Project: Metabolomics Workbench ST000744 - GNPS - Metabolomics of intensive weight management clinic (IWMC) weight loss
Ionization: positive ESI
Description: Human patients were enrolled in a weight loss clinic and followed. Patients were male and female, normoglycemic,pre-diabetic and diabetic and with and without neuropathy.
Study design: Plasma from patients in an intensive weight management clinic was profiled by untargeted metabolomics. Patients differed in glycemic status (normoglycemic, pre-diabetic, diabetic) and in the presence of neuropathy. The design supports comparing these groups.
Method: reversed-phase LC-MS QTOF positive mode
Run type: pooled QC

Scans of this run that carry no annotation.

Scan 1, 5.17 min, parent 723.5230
664.4669 100
540.4748 68

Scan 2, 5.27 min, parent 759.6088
701.5586 100
184.0729 22
759.6101 22
683.5478 1

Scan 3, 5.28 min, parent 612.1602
612.1663 100
355.0686 95
281.0509 81
297.0811 51
223.0629 23
595.1356 20
207.0322 12
299.0578 7
371.0944 7
266.9972 6
373.0766 4
265.0196 3
267.0192 1
191.0023 1

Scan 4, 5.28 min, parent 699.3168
640.4535 100
640.4772 96
682.4114 81
515.4697 47
184.0748 46
516.4716 31
638.4352 26
682.3889 23
697.3085 12
697.5173 12
681.5694 12
579.5494 6

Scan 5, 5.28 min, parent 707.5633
707.5686 100
648.4929 25
524.5054 11
429.2430 2
494.4935 2
184.0709 1
500.4757 1
518.4916 1

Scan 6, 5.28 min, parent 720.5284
720.5345 100
518.4933 8
500.4825 6
690.9960 6
184.0723 4
680.4355 2
461.7918 1
680.4132 1
636.4016 1
185.0751 1
280.2640 1
718.2278 1
621.3648 1
262.2573 1
661.4577 1
621.3352 1
346.0169 1
432.2598 1
501.4892 1
558.4913 1

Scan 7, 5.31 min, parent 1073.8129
723.5408 100
1073.8177 58
724.5461 15
664.4670 14
540.4742 5
665.4694 2
541.4706 1

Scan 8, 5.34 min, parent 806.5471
806.5569 100
661.4694 15
184.0724 12
724.5444 11
665.4684 2
706.4670 1
748.5383 1
748.5656 1
541.4725 1
723.5417 1
747.4760 1
662.4614 1
537.3434 1
664.4698 1
222.0925 1
550.3560 1
760.5359 1
665.4391 1
185.0771 1
690.4822 1

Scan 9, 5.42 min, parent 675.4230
675.4202 100
184.0724 25
657.5375 2
617.1852 1
285.1618 1

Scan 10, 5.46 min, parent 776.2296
776.2327 100
371.1021 55
355.0712 46
445.1218 32
429.0902 29
741.1960 25
281.0517 22
503.1070 22
341.0191 19
297.0837 9
223.0636 9
519.1380 8
266.9991 7
184.0738 4
389.1120 4
415.0357 4
207.0332 2
717.4508 2
593.4552 2
221.0862 2
725.1741 2
147.0654 2

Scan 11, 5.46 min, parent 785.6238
727.5753 100
184.0736 38
711.5379 10
599.5141 9
768.5423 4
724.5225 4
723.5275 4
774.5956 2
503.2907 2
774.5386 2
219.1750 1
775.5662 1
767.5370 1
185.0725 1
282.2754 1

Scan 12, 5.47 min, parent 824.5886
766.5319 100
184.0732 18
764.4908 6
806.5718 3
711.5361 2
806.5410 2
765.4688 2
788.5104 1
712.5463 1
712.5728 1
641.5653 1

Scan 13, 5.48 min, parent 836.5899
778.5358 100
836.5902 36
184.0738 10
429.3774 3
165.0937 2
777.4274 2

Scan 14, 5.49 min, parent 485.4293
485.4276 100
59.0632 25
468.3935 3
450.4440 2

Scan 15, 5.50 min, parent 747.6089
689.5562 100
747.6024 71
184.0733 31
301.1396 4
469.3258 3
729.6199 1

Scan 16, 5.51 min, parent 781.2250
184.0737 100
185.0768 14

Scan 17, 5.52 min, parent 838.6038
780.5504 100
838.6073 23
184.0730 9
753.5303 3
755.5297 2
653.5524 1
694.4386 1

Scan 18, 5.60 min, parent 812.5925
754.5350 100
812.5878 53
184.0727 14
752.5169 6
806.5022 1
752.1377 1
627.5386 1
502.3263 1

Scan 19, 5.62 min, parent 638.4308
621.3044 100
638.4312 58
509.1855 19
565.2446 15
88.1126 10
453.1274 6
223.0495 4
335.1805 4
279.1188 3
271.2022 3
241.1978 1
397.0607 1

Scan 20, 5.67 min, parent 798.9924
184.0734 100
391.2939 31
391.2766 27
219.1728 19
798.9960 18
613.5298 14
391.2635 14
391.3189 14
149.0211 10
185.0743 10
392.2925 8
613.4948 7
362.1834 5
781.5455 4
678.5111 4

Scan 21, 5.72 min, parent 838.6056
780.5530 100
838.6063 25
184.0729 10
578.5202 1

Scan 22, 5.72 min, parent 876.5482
876.5505 100
693.4881 13
817.4633 7
778.5349 6
758.5607 6
816.5038 3
794.5005 3
577.4989 3
577.5255 2
817.5415 2
778.5096 2
603.5240 2
603.5450 1
184.0774 1
780.5526 1
841.6426 1
818.5474 1
816.5438 1
735.4229 1
595.4717 1
575.5105 1
817.4958 1

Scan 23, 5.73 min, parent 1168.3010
1168.3091 100
778.5335 45
802.5351 20
725.5534 11
726.5788 7
779.5383 7
726.5423 7
756.5400 5
703.5701 5
719.4567 4
802.5025 4
727.5565 4
666.4736 4
804.5472 3
803.5575 3
780.5406 3
853.5500 3
803.5260 3
743.4553 3
619.4508 3
780.5748 3
853.5887 2

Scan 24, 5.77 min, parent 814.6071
756.5542 100
814.6014 27
184.0724 12
631.4704 1
755.4635 1

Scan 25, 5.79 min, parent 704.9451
184.0733 100
185.0758 45
686.5684 14
125.0005 9
702.3322 5
86.0981 4
166.0629 2
503.5010 1
186.0769 1
627.4954 1

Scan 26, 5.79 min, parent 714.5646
703.5720 100
714.5540 50
666.4809 31
184.0735 29
542.4934 17
573.4902 12
704.5720 6
667.4985 2
520.5101 2
543.4968 2
502.4967 2
685.0258 2
685.5791 1

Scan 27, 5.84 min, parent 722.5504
722.5465 100
693.0137 6
520.5045 6
502.4980 5
184.0725 2
462.8002 1
280.2652 1
682.4420 1
693.5077 1
264.2670 1
720.2383 1

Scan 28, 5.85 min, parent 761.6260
703.5739 100
184.0739 21
761.6212 19

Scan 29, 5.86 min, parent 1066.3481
703.5716 100
1066.3400 79
725.5527 51
704.5756 48
726.5583 37
184.0735 13
666.4886 8
705.5853 6
727.5637 4
667.4964 3
666.4647 3
542.4902 3
726.6059 3
715.0575 3
725.6132 2
667.4785 2
817.5309 1
725.7146 1
705.6260 1

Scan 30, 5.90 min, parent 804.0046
745.5561 100
621.4829 39
745.4667 27
184.0741 19
782.5728 8
783.5753 7
599.5023 6
746.5616 6
744.5519 5
146.9813 3
784.5695 3
744.4674 2
185.0759 2
620.4629 2
413.2679 2
465.2312 2

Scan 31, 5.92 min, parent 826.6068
768.5520 100
184.0724 17
782.5635 2
808.5919 1

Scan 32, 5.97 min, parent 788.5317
730.5934 100
603.5342 47
184.0732 26
647.5051 22
729.5911 8
728.5129 6
599.4980 4
605.5084 4
729.5007 3
185.0761 3
778.5381 2
502.3359 1
712.5814 1

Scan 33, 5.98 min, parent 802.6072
744.5511 100
743.4590 47
619.4675 45
184.0733 17
219.1745 13
220.1782 5
597.4860 4

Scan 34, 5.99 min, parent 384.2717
384.2732 100
375.2661 30
162.9449 27
262.2539 17
264.2711 7
375.7713 6
118.9185 5
222.0169 3
302.1470 3
367.3375 3
180.9550 3
240.0259 3
95.0853 2
253.1542 2
118.9273 2
184.0754 2
81.0746 1
322.2407 1
164.1521 1
149.1325 1
263.2609 1
79.0573 1

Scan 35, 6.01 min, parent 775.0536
775.0545 100
748.5697 9
772.5760 8
184.0752 5
478.3405 5
717.5688 4
476.3025 3
528.3492 3
599.5043 3
504.3463 3
717.6048 3
751.6059 2
745.5288 2
716.5049 2
526.3356 2
475.8144 2
755.5377 2
502.3159 1
346.0086 1
748.5301 1
745.4941 1
546.5084 1

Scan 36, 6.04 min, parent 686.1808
686.1776 100
355.0695 68
371.1006 49
281.0516 24
429.0884 13
297.0860 12
391.2854 10
223.0617 9
266.9985 7
373.0803 5
341.0189 4
149.0234 4
207.0314 4
279.1559 2
669.1348 2
285.0082 1
341.0363 1
167.0357 1
683.9892 1
250.9777 1
191.0112 1
339.0290 1

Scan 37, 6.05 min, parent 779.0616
733.5549 100
732.5519 72
184.0727 45
734.5788 19
734.5505 17
729.5941 16
751.5676 13
185.0762 6
754.5599 2
720.4448 2
645.4920 2
568.4969 2
124.9982 2
733.6188 1
692.4957 1

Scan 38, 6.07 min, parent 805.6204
805.6163 100
184.0731 51
746.4774 3
782.5696 3
803.9958 2
622.4871 2
125.0001 1
787.6077 1
745.4906 1
803.9502 1
783.5809 1
600.5035 1
732.5532 1

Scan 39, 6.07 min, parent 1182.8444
828.5532 100
806.5645 48
1182.8457 44
754.5308 20
807.5922 9
752.5642 9
184.0736 9
829.5740 8
808.5844 7
769.4960 7
769.4632 6
755.5334 6
751.5621 6
732.5692 6
732.5272 5
728.5839 5
732.5437 4
830.5589 4
752.5991 4
729.5992 4
728.6088 4
904.5186 4

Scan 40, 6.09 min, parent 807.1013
184.0727 100
185.0753 17
125.0002 8
804.9943 5
86.0976 4
803.9967 3
496.3392 2
166.0629 2

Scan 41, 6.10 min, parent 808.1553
184.0728 100
185.0759 30
186.0772 8
124.9998 6
805.9975 5
86.0975 2
804.9951 2

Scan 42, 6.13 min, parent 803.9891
783.5715 100
782.5692 91
184.0733 89
745.4791 74
621.4855 69
784.5790 38
185.0772 8
599.5087 3
124.9991 2
146.9812 2
603.5265 2
758.5727 2
786.5510 2
801.9714 2
603.5565 1

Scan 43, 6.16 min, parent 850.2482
850.2482 100
355.0691 33
371.1024 22
445.1202 14
815.2157 13
429.0898 11
281.0516 7
341.0175 7
503.1093 4
266.9998 3
577.1246 3
297.0809 2
223.0611 2
519.1354 2
415.0370 1
389.1151 1
221.0856 1
207.0337 1
184.0727 1
463.1225 1
593.1546 1
147.0670 1

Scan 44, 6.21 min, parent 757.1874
184.0723 100
185.0754 5
616.5379 3
186.0796 3
575.5009 3
502.3176 2
125.0017 2

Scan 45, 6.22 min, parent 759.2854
184.0728 100
185.0751 33
757.1507 13
125.0001 10
184.9624 5
86.0977 4
497.3408 4
496.3380 3
576.5045 2
166.0626 2
184.8559 2
503.3288 2

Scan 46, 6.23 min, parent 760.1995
184.0730 100
185.0760 39
186.0777 14
125.0002 6
758.1493 4
86.0977 3
757.1481 2
497.3424 2
166.0624 1

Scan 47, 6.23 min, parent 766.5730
766.5631 100
625.5072 49
758.5652 20
184.0725 15
624.5045 7
623.5013 4
581.5402 2

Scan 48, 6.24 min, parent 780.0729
721.4752 100
597.4847 80
759.5723 70
758.5685 53
184.0729 34
760.5773 33
575.5021 17
146.9805 7

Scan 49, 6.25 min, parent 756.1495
184.0723 100
185.0777 8
754.1666 4
738.5958 3
186.0758 2
124.9995 2

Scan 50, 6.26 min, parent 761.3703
184.0733 100
185.0762 47
186.0777 35
759.1508 6
187.0803 5
124.9998 3

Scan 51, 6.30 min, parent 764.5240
764.5300 100
623.5014 83
579.5338 67
327.2878 1
184.0730 1

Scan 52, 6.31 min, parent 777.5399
777.5467 100
502.3317 9
184.0731 5
478.3341 4
575.4865 2
737.4345 2
637.4249 2
719.6293 2
592.5393 2
185.0755 1
649.4125 1
636.5110 1
478.3108 1
649.4380 1
747.5807 1
737.4695 1
509.3130 1
605.5362 1
503.3297 1
443.2514 1
439.3275 1
746.5430 1

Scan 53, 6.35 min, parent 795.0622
184.0726 100
784.5991 92
785.5789 54
784.5747 42
782.5441 41
781.5549 40
758.5633 39
786.5851 32
759.5720 27
780.5431 21
780.5703 21
185.0725 20
784.5434 18
787.5886 16
783.5772 16
623.4941 15
786.5583 14
771.4830 14
747.5052 13
647.5041 12
186.0779 12
792.0709 10

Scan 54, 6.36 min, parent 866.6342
808.5869 100
866.6368 26
184.0727 10

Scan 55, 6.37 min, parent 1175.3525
1175.3608 100
784.5853 91
785.5902 50
807.5694 44
808.5838 33
758.5823 30
806.5692 22
781.5775 15
782.5883 15
758.5540 12
184.0721 11
760.5516 11
781.5471 10
806.5421 9
759.5842 7
780.5455 7
783.5853 5
786.6066 5
782.5514 5
746.5701 5
806.6030 4
786.5669 4

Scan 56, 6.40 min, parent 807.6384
184.0727 100
748.4971 84
624.5038 69
602.5209 14
784.5834 14
623.5033 11
747.4878 10
185.0757 6
146.9816 6
804.9960 5

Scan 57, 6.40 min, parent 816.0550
816.0566 100
758.5721 64
184.0726 40
675.5275 12
675.5518 7
504.3400 7
631.5565 6
528.3419 3
806.5608 3
808.5821 3
526.3263 3
630.5352 2
630.5547 2
758.6300 2
624.4855 2
124.9964 2
601.5216 2
185.0705 2
478.3210 2
781.5463 2
687.4456 1
626.5242 1

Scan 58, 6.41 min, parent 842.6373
784.5842 100
842.6343 23
184.0729 10

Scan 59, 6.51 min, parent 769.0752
184.0732 100
185.0756 21
186.0779 9
753.5862 5
627.5244 5
769.0691 4
731.5993 4
124.9997 3
628.5292 3
766.1223 3
579.5422 2
710.4851 2
527.3336 2

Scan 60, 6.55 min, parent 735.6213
184.0730 100
185.0760 37
733.2263 7
125.0000 6
497.3436 2
86.0975 2

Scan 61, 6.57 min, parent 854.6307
796.5790 100
854.6379 55
184.0728 12
767.5734 3
769.6015 2
772.5195 1
756.5707 1
756.5226 1

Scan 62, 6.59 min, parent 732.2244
184.0734 100
185.0759 15
714.5984 3
125.0001 2
730.2737 1

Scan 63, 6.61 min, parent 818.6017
818.6079 100
760.5858 49
184.0735 19
815.9959 1
